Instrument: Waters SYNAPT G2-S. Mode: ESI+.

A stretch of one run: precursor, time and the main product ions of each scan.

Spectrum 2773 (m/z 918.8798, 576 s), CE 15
911.508  999
859.085  850
763.157  724
696.737  629
891.526  625
710.532  616
885.292  536
784.796  467
804.986  411
817.417  407

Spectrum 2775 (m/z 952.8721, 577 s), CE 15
950.983  999
704.675  810
941.822  692
816.296  599
861.938  599
817.442  532
912.161  524
844.587  520
939.612  495
878.937  490

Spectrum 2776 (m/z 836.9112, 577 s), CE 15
828.306  999
833.786  746
553.328  738
817.416  722
706.942  706
816.125  702
687.193  694
795.881  678
727.277  674
820.259  630

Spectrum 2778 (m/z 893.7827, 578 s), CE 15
847.410  999
887.211  933
857.707  781
870.650  761
94.107  693
843.241  651
890.815  598
815.270  571
71.933  570
804.468  564

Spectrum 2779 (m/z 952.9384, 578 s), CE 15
903.616  999
812.740  766
904.525  668
941.966  630
825.435  618
937.456  596
878.282  592
940.820  541
948.878  516
946.433  507

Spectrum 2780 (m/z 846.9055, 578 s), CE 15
723.113  999
762.016  896
834.163  620
218.274  548
765.610  501
751.129  485
835.120  485
580.131  477
816.906  474
842.981  464

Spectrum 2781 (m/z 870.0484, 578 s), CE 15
765.800  999
790.489  961
762.847  924
865.440  846
858.429  783
858.804  759
870.054  740
84.081  724
859.101  680
777.563  674

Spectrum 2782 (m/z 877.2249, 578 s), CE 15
854.141  999
148.055  608
822.918  441
871.843  439
748.602  427
873.070  385
776.853  371
872.875  357
841.964  345
845.311  343

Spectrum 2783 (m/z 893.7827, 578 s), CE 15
847.658  999
855.107  888
887.317  716
885.055  670
884.457  469
892.030  453
880.901  420
824.962  391
824.994  365
853.676  344

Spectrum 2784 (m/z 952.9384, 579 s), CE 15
933.159  999
948.997  497
853.745  464
933.693  449
872.844  444
950.255  437
945.642  424
780.787  418
937.143  393
948.311  393

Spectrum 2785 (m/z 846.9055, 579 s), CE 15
792.471  999
579.293  951
739.365  947
751.584  747
831.568  739
780.047  725
844.111  717
748.222  712
840.784  712
129.103  694

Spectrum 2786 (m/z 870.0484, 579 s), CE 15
781.555  999
820.898  822
860.609  775
852.671  612
801.934  536
282.080  457
120.082  440
866.606  435
812.092  432
674.908  429

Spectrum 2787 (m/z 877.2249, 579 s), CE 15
875.156  999
831.036  657
805.113  565
778.904  548
834.240  513
873.825  469
823.665  446
841.401  446
750.299  407
595.819  399

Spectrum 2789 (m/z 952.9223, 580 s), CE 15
927.211  999
949.220  967
939.202  853
840.530  843
886.563  839
939.778  832
894.695  749
950.335  703
61.059  634
931.477  626

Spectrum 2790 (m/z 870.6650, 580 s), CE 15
80.040  999
627.759  443
120.081  426
779.508  414
742.080  325
129.102  294
812.628  294
840.454  286
807.757  281
867.286  232

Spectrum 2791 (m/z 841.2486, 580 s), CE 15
774.802  999
839.032  947
746.036  784
836.950  781
129.102  749
120.079  722
798.896  693
832.844  650
829.605  639
676.287  612

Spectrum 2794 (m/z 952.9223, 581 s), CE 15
785.390  999
939.004  854
803.628  827
258.205  797
937.763  736
735.261  704
869.537  682
259.181  671
795.488  623
913.566  596

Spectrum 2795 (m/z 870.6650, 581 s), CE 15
848.180  999
753.100  845
770.019  794
744.250  758
854.518  743
830.639  670
838.431  629
813.435  607
796.066  597
840.675  597

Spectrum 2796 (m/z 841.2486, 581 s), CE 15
789.843  999
764.649  954
734.267  915
779.241  887
129.101  826
817.508  691
781.170  679
795.133  620
776.509  583
818.706  570

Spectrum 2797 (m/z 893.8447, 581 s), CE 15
888.149  999
887.556  740
890.287  685
891.937  665
871.377  610
129.103  543
840.939  539
136.074  538
890.509  517
885.004  500

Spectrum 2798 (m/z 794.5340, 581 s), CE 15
787.345  999
717.427  839
120.081  699
675.047  640
654.314  571
779.765  561
747.730  529
748.615  516
713.870  464
86.097  450

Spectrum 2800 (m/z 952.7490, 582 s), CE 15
933.510  999
875.815  852
944.840  793
926.860  791
897.524  771
940.340  710
950.896  622
853.944  620
757.449  577
948.399  561

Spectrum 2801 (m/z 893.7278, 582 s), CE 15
870.591  999
887.305  834
825.516  815
868.201  774
548.268  639
884.711  637
888.272  565
867.785  511
877.738  500
816.133  497

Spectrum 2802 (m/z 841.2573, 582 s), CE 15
812.844  999
832.729  998
816.143  697
827.097  623
839.194  621
772.970  595
808.919  590
834.738  552
829.078  507
797.972  500

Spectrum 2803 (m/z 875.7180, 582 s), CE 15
762.951  999
832.299  966
860.811  922
622.984  911
838.032  877
354.933  854
699.913  846
712.331  781
810.951  689
136.078  656

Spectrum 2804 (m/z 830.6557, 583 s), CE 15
70.065  999
802.056  994
129.101  989
120.081  974
783.118  961
702.773  914
821.868  847
136.073  805
752.023  796
828.839  796

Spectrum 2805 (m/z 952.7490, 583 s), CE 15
119.857  999
801.847  717
873.999  566
932.834  524
951.098  479
275.336  389
924.049  386
949.939  365
951.020  338
900.587  332

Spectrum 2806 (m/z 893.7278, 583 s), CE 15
881.184  999
791.650  547
884.241  537
862.052  512
881.829  414
795.190  411
677.167  362
755.163  358
870.604  338
877.561  332

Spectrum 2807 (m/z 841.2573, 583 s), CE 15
150.036  999
794.119  411
831.940  368
815.584  360
737.385  338
690.532  324
830.697  316
739.254  270
752.885  245
825.001  238

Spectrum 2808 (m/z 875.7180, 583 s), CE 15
851.049  999
815.788  995
777.404  813
834.354  809
804.404  798
871.239  794
769.918  775
773.177  764
136.077  753
802.813  734
